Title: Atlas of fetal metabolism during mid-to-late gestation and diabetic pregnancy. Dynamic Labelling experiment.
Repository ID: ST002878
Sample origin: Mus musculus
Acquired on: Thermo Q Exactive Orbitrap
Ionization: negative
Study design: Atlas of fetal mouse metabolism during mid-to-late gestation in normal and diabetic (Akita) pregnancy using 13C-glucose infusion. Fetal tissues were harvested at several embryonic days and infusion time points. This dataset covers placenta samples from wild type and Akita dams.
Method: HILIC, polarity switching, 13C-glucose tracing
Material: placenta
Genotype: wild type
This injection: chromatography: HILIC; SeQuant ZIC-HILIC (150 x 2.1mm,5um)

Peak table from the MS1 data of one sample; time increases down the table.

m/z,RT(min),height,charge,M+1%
312.010,5.62,2.8e4,-,-
188.938,5.62,2.8e4,-,-
165.075,5.62,2.6e4,-,-
155.946,5.62,2.6e4,-,-
174.112,5.62,1.8e4,-,-
290.028,5.62,1.8e4,-,-
806.130,5.62,1.5e4,-,-
156.954,5.62,1.4e4,-,-
237.043,5.62,1.4e4,-,-
272.882,5.62,1.4e4,-,-
313.003,5.62,1.3e4,-,-
176.056,5.62,1.1e4,-,-
154.086,5.68,1.0e5,-,-
433.193,5.68,9.5e4,1,21
214.107,5.68,4.9e4,-,-
108.028,5.68,3.9e4,-,-
286.970,5.68,3.8e4,-,-
325.143,5.68,3.6e4,-,-
254.015,5.68,2.8e4,-,-
232.064,5.68,2.5e4,-,-
114.050,5.68,2.4e4,-,-
167.052,5.68,2.2e4,-,-
209.089,5.68,2.0e4,-,-
279.906,5.68,1.8e4,-,-
240.054,5.68,1.8e4,-,-
253.092,5.68,1.8e4,-,-
392.167,5.68,1.7e4,-,-
272.018,5.68,1.7e4,-,-
94.982,5.68,1.5e4,-,-
141.074,5.68,1.2e4,-,-
221.059,5.68,1.2e4,-,-
216.098,5.73,1.3e5,-,-
302.054,5.73,8.5e4,-,-
336.032,5.73,8.1e4,-,-
304.066,5.73,8.0e4,-,-
128.009,5.73,7.5e4,-,-
208.992,5.73,5.5e4,-,-
265.073,5.73,5.1e4,-,-
251.100,5.73,4.9e4,-,-
290.044,5.73,3.7e4,-,-
178.071,5.73,3.6e4,-,-
322.096,5.73,3.2e4,-,-
177.039,5.73,2.8e4,-,-
358.014,5.73,2.1e4,-,-
135.075,5.73,1.9e4,-,-
343.062,5.73,1.5e4,-,-
127.998,5.73,1.4e4,-,-
376.117,5.78,9.6e4,-,-
206.066,5.78,5.0e4,-,-
211.083,5.78,3.2e4,-,-
342.133,5.78,3.1e4,-,-
493.171,5.78,2.6e4,-,-
406.901,5.78,2.4e4,-,-
339.042,5.78,2.0e4,-,-
172.991,5.78,1.5e4,-,-
272.088,5.78,1.3e4,-,-
333.011,5.84,7.1e4,-,-
242.040,5.84,5.7e4,-,-
132.065,5.84,5.3e4,-,-
351.073,5.84,4.9e4,-,-
218.021,5.84,3.5e4,-,-
201.123,5.84,2.4e4,-,-
222.043,5.84,2.0e4,-,-
237.023,5.84,1.7e4,-,-
291.120,5.84,1.6e4,-,-
446.096,5.84,1.6e4,-,-
429.150,5.84,1.3e4,-,-
131.045,5.89,1.7e5,-,-
228.992,5.89,1.5e5,-,-
354.031,5.89,1.4e5,-,-
311.115,5.89,7.6e4,-,-
290.067,5.89,6.1e4,-,-
208.933,5.89,5.3e4,-,-
246.056,5.89,4.6e4,-,-
216.087,5.89,4.3e4,-,-
455.096,5.89,3.5e4,-,-
306.075,5.89,3.2e4,-,-
302.135,5.89,2.5e4,-,-
278.088,5.89,2.3e4,-,-
115.052,5.89,1.7e4,-,-
422.177,5.89,1.7e4,-,-
205.082,5.95,1.7e5,-,-
163.039,5.95,1.0e5,-,-
239.003,5.95,1.0e5,-,-
304.079,5.95,1.0e5,-,-
256.058,5.95,9.2e4,-,-
294.087,5.95,7.2e4,-,-
171.076,5.95,6.8e4,-,-
172.097,5.95,6.7e4,-,-
246.109,5.95,5.8e4,-,-
119.049,5.95,4.7e4,-,-
401.155,5.95,4.7e4,-,-
354.082,5.95,4.2e4,-,-
258.055,5.95,3.2e4,-,-
171.112,5.95,3.0e4,-,-
167.512,5.95,2.2e4,-,-
161.055,5.95,2.1e4,-,-
265.030,5.95,2.0e4,-,-
283.067,5.95,1.7e4,-,-
256.118,5.95,1.7e4,-,-
194.081,5.95,1.4e4,-,-
784.148,6.00,2.0e5,1,30
138.038,6.00,1.8e5,-,-
502.275,6.00,1.1e5,-,-
391.570,6.00,9.2e4,2,35
663.380,6.00,8.1e4,-,-
209.066,6.00,5.5e4,-,-
215.103,6.00,5.1e4,-,-
217.118,6.00,4.6e4,-,-
378.103,6.00,4.1e4,-,-
339.109,6.00,3.8e4,-,-
125.899,6.00,1.9e4,-,-
94.976,6.00,1.8e4,-,-
242.114,6.00,1.8e4,-,-
361.124,6.00,1.5e4,-,-
141.015,6.05,1.5e5,-,-
141.065,6.05,1.4e5,-,-
327.158,6.05,1.3e5,-,-
181.047,6.05,1.1e5,-,-
145.060,6.05,1.1e5,-,-
135.043,6.05,9.5e4,-,-
132.029,6.05,9.2e4,-,-
144.065,6.05,8.0e4,-,-
185.005,6.05,6.3e4,-,-
97.026,6.05,4.5e4,-,-
312.111,6.05,3.9e4,-,-
137.057,6.05,3.6e4,-,-
256.085,6.05,3.3e4,-,-
386.142,6.05,2.7e4,-,-
234.061,6.05,2.7e4,-,-
101.018,6.05,2.6e4,-,-
282.120,6.05,1.9e4,-,-
159.076,6.10,2.0e5,-,-
241.093,6.10,9.2e4,-,-
277.085,6.10,6.9e4,-,-
201.087,6.10,4.3e4,-,-
343.113,6.10,3.9e4,-,-
183.026,6.10,3.4e4,-,-
175.023,6.10,2.6e4,-,-
175.060,6.10,2.4e4,-,-
701.453,6.10,2.3e4,-,-
223.058,6.10,2.0e4,-,-
162.039,6.10,1.3e4,-,-
423.233,6.15,2.2e5,1,22
283.029,6.15,2.0e5,-,-
133.013,6.15,1.8e5,-,-
705.412,6.15,1.8e5,1,34
154.061,6.15,1.1e5,-,-
118.049,6.15,8.7e4,-,-
116.034,6.15,8.5e4,-,-
745.443,6.15,8.0e4,1,39
866.516,6.15,7.5e4,1,43
243.061,6.15,7.2e4,-,-
349.160,6.15,6.8e4,-,-
864.537,6.15,6.8e4,1,41
101.026,6.15,6.2e4,-,-
421.254,6.15,6.1e4,-,-
282.033,6.15,5.5e4,-,-
743.463,6.15,5.4e4,-,-
244.118,6.15,4.9e4,-,-
258.134,6.15,2.9e4,-,-
689.417,6.15,2.5e4,-,-
904.569,6.15,2.2e4,-,-
341.146,6.15,2.2e4,-,-
668.320,6.15,1.7e4,-,-
205.071,6.15,1.6e4,-,-
203.103,6.21,1.9e5,-,-
348.086,6.21,1.9e5,1,16
206.102,6.21,1.5e5,-,-
204.087,6.21,1.3e5,-,-
703.432,6.21,9.9e4,1,32
367.104,6.21,9.8e4,-,-
344.101,6.21,9.5e4,-,-
582.359,6.21,9.5e4,1,33
383.202,6.21,8.1e4,-,-
202.082,6.21,7.9e4,-,-
131.081,6.21,7.0e4,-,-
338.054,6.21,5.7e4,-,-
528.312,6.21,5.1e4,-,-
342.118,6.21,4.5e4,-,-
240.023,6.21,4.3e4,-,-
166.033,6.21,3.8e4,-,-
540.348,6.21,3.7e4,-,-
272.943,6.21,3.6e4,-,-
253.092,6.21,3.6e4,-,-
211.038,6.21,2.9e4,-,-
270.945,6.21,2.9e4,-,-
252.065,6.21,2.6e4,-,-
403.554,6.21,2.2e4,-,-
208.097,6.21,2.2e4,-,-
122.071,6.21,1.9e4,-,-
125.899,6.21,1.8e4,-,-
128.070,6.25,2.0e5,-,-
124.987,6.25,1.1e5,-,-
260.149,6.25,1.1e5,-,-
135.023,6.25,8.2e4,-,-
101.019,6.25,7.1e4,-,-
381.223,6.25,4.5e4,-,-
135.022,6.25,4.1e4,-,-
101.027,6.25,3.9e4,-,-
102.031,6.25,2.7e4,-,-
178.107,6.25,2.7e4,-,-
365.192,6.25,2.7e4,-,-
201.123,6.25,2.7e4,-,-
218.042,6.25,2.4e4,-,-
144.110,6.25,2.0e4,-,-
246.134,6.25,2.0e4,-,-
367.207,6.25,2.0e4,-,-
107.024,6.25,1.6e4,-,-
526.332,6.25,1.5e4,-,-
679.386,6.30,1.3e5,-,-
516.304,6.30,1.1e5,-,-
520.280,6.30,7.8e4,-,-
677.408,6.30,6.6e4,-,-
329.098,6.30,6.0e4,-,-
326.088,6.30,4.1e4,-,-
142.086,6.30,3.6e4,-,-
94.992,6.30,3.2e4,-,-
168.080,6.30,1.9e4,-,-
322.082,6.35,1.6e5,-,-
357.179,6.35,1.3e5,-,-
245.113,6.35,1.2e5,-,-
309.063,6.35,1.1e5,-,-
293.068,6.35,8.2e4,-,-
197.021,6.35,6.9e4,-,-
135.035,6.35,5.5e4,-,-
230.071,6.39,2.0e5,-,-
124.014,6.39,1.9e5,-,-
232.068,6.39,1.4e5,-,-
331.114,6.39,1.2e5,-,-
327.056,6.39,1.1e5,-,-
196.091,6.39,9.6e4,-,-
383.113,6.39,8.0e4,-,-
191.055,6.39,7.0e4,-,-
192.987,6.39,6.1e4,-,-
274.051,6.39,4.0e4,-,-
362.101,6.39,3.6e4,-,-
244.166,6.39,3.4e4,-,-
228.204,6.39,2.4e4,-,-
238.006,6.45,2.2e5,-,-
316.980,6.45,1.9e5,-,-
223.067,6.45,1.8e5,-,-
292.066,6.45,1.6e5,-,-
132.866,6.45,1.2e5,-,-
161.055,6.45,1.1e5,-,-
232.093,6.45,1.1e5,-,-
114.018,6.45,1.1e5,-,-
142.049,6.45,1.1e5,-,-
371.135,6.45,1.1e5,-,-
272.053,6.45,9.6e4,-,-
307.066,6.45,8.5e4,-,-
359.047,6.45,8.2e4,-,-
134.864,6.45,7.4e4,-,-
298.023,6.45,7.3e4,-,-
88.003,6.45,7.3e4,-,-
334.990,6.45,6.0e4,-,-
268.104,6.45,5.9e4,-,-
417.178,6.45,5.7e4,-,-
91.030,6.45,5.6e4,-,-
187.096,6.45,5.6e4,-,-
144.029,6.45,5.2e4,-,-
190.071,6.45,5.1e4,-,-
152.994,6.45,4.4e4,-,-
130.013,6.45,4.0e4,-,-
178.071,6.45,3.9e4,-,-
136.862,6.45,3.6e4,-,-
470.224,6.45,3.0e4,-,-
185.044,6.45,2.9e4,-,-
370.139,6.45,2.7e4,-,-
269.211,6.45,2.5e4,-,-
148.042,6.45,2.3e4,-,-
102.018,6.50,2.1e5,-,-
198.953,6.50,2.1e5,-,-
134.893,6.50,2.0e5,-,-
294.992,6.50,2.0e5,-,-
197.807,6.50,1.9e5,-,-
195.810,6.50,1.5e5,-,-
257.924,6.50,1.5e5,-,-
209.065,6.50,1.4e5,-,-
97.003,6.50,1.3e5,-,-
284.048,6.50,1.0e5,-,-
96.921,6.50,9.9e4,-,-
336.897,6.50,9.7e4,-,-
199.804,6.50,9.2e4,-,-
418.111,6.50,9.0e4,-,-
195.009,6.50,7.0e4,-,-
136.890,6.50,6.8e4,-,-
160.840,6.50,6.2e4,-,-
201.075,6.50,5.5e4,-,-
197.957,6.50,5.3e4,-,-
251.003,6.50,4.7e4,-,-
197.092,6.50,4.6e4,-,-
305.044,6.50,3.6e4,-,-
358.125,6.50,3.5e4,-,-
203.091,6.50,2.6e4,-,-
184.081,6.50,2.1e4,-,-
275.053,6.56,1.8e5,-,-
187.091,6.56,1.2e5,-,-
214.994,6.56,1.2e5,-,-
363.022,6.56,1.1e5,-,-
381.083,6.56,8.9e4,-,-
277.050,6.56,6.5e4,-,-
390.980,6.56,5.6e4,-,-
172.957,6.61,1.9e5,-,-
368.123,6.61,8.7e4,-,-
154.946,6.67,1.6e5,-,-
191.066,6.67,1.1e5,-,-
320.091,6.67,1.1e5,-,-
372.969,6.67,9.7e4,-,-
185.011,6.67,9.2e4,-,-
194.905,6.67,9.0e4,-,-
132.065,6.67,2.9e4,-,-
371.973,6.67,2.5e4,-,-
132.056,6.72,1.9e5,-,-
236.077,6.72,1.5e5,-,-
253.102,6.72,1.4e5,-,-
206.102,6.72,1.3e5,-,-
283.113,6.72,1.2e5,-,-
239.076,6.72,1.2e5,-,-
310.077,6.72,1.1e5,-,-
161.008,6.72,1.0e5,-,-
236.113,6.72,7.7e4,-,-
133.060,6.72,7.6e4,-,-
211.082,6.72,6.3e4,-,-
199.000,6.72,5.7e4,-,-
307.094,6.72,4.5e4,-,-
343.050,6.72,4.2e4,-,-
222.024,6.72,2.9e4,-,-
412.071,6.78,2.2e5,-,-
490.048,6.78,1.9e5,-,-
72.008,6.78,1.7e5,-,-
518.133,6.78,1.4e5,-,-
556.167,6.78,1.4e5,-,-
192.050,6.78,1.4e5,-,-
210.037,6.78,1.4e5,-,-
306.099,6.78,1.3e5,-,-
321.098,6.78,1.2e5,-,-
98.060,6.78,1.2e5,-,-
100.039,6.78,9.2e4,-,-
508.109,6.78,9.1e4,-,-
572.078,6.78,8.9e4,-,-
77.025,6.78,8.2e4,-,-
265.147,6.78,7.5e4,-,-
329.138,6.78,7.5e4,-,-
205.070,6.78,7.5e4,-,-
215.055,6.78,6.4e4,-,-
411.075,6.78,6.3e4,-,-
228.047,6.78,5.9e4,-,-
132.029,6.78,5.8e4,-,-
366.056,6.78,5.2e4,-,-
332.044,6.78,5.1e4,-,-
126.054,6.78,5.0e4,-,-
489.052,6.78,4.9e4,-,-
270.028,6.78,4.9e4,-,-
212.053,6.78,4.9e4,-,-
158.042,6.78,4.8e4,-,-
313.003,6.78,4.1e4,-,-
305.103,6.78,4.0e4,-,-
468.151,6.78,3.6e4,-,-
96.008,6.78,2.8e4,-,-
502.166,6.83,1.8e5,-,-
376.005,6.83,1.6e5,-,-
442.123,6.83,1.5e5,-,-
495.150,6.83,1.4e5,-,-
189.087,6.83,1.4e5,-,-
304.133,6.83,1.3e5,-,-
387.077,6.83,1.2e5,-,-
395.011,6.83,1.1e5,-,-
394.078,6.83,8.9e4,-,-
159.028,6.83,8.5e4,-,-
526.105,6.83,7.8e4,-,-
200.053,6.83,6.7e4,-,-
227.103,6.83,3.3e4,-,-
228.063,6.88,2.1e5,-,-
274.176,6.88,1.1e5,-,-
195.064,6.88,7.6e4,-,-
146.044,6.88,7.1e4,-,-
282.033,6.88,6.6e4,-,-
360.010,6.88,5.8e4,-,-
378.096,6.88,5.1e4,-,-
357.140,6.88,4.4e4,-,-
141.017,6.88,2.7e4,-,-
565.199,6.93,2.2e5,-,-
110.071,6.93,2.1e5,-,-
411.163,6.93,2.0e5,-,-
361.006,6.93,2.0e5,-,-
185.075,6.93,1.9e5,-,-
316.115,6.93,1.8e5,-,-
140.070,6.93,1.7e5,-,-
553.187,6.93,1.6e5,-,-
136.050,6.93,1.4e5,-,-
116.927,6.93,1.3e5,-,-
206.029,6.93,1.2e5,-,-
433.144,6.93,1.2e5,-,-
289.049,6.93,1.1e5,-,-
192.987,6.93,1.1e5,-,-
223.049,6.93,9.6e4,-,-
359.108,6.93,8.8e4,-,-
217.118,6.93,8.6e4,-,-
426.128,6.93,7.9e4,-,-
